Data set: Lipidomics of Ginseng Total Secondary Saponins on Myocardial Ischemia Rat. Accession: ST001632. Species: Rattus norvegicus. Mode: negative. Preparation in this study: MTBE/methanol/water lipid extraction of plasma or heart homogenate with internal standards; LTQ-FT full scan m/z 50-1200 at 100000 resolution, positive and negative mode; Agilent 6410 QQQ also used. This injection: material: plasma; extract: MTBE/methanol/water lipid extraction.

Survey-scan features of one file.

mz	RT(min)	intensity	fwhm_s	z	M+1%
826.537	21.27	1.0e3	8	-	-
804.564	21.29	1.6e3	10	-	-
678.502	21.29	1.5e3	20	-	-
884.521	21.31	1.4e3	10	-	-
791.491	21.33	2.2e3	7	-	-
844.565	21.38	2.0e3	24	-	-
856.612	21.38	2.0e3	34	-	-
713.457	21.40	1.8e3	14	-	-
899.586	21.42	9.6e2	7	-	-
717.479	21.45	2.1e3	30	-	-
830.563	21.47	1.9e3	94	-	-
413.279	21.47	1.9e3	15	-	-
966.664	21.47	1.4e3	9	-	-
678.501	21.51	2.1e3	7	-	-
845.569	21.51	1.3e3	16	-	-
886.555	21.56	2.1e3	21	-	-
713.440	21.56	8.2e2	9	-	-
852.579	21.58	2.2e3	54	-	-
857.614	21.58	1.3e3	15	-	-
736.481	21.60	1.4e3	13	-	-
793.537	21.60	1.2e3	7	-	-
713.456	21.67	1.5e3	21	-	-
832.612	21.71	1.6e3	11	-	-
678.501	21.71	1.3e3	8	-	-
828.580	21.73	2.8e3	61	1	61
610.420	21.75	1.5e3	16	-	-
418.293	21.75	1.1e3	9	-	-
845.568	21.76	1.3e3	14	-	-
844.566	21.78	1.2e3	10	-	-
713.441	21.80	1.1e3	11	-	-
627.410	21.82	4.5e3	40	-	-
820.565	21.87	2.0e3	5	-	-
736.481	21.87	1.9e3	4	-	-
886.555	21.98	1.9e3	21	-	-
870.549	22.00	2.3e3	12	-	-
717.479	22.00	1.7e3	28	-	-
830.563	22.04	2.0e3	9	-	-
819.552	22.04	2.0e3	16	-	-
898.581	22.04	1.4e3	10	-	-
790.583	22.06	2.0e3	12	-	-
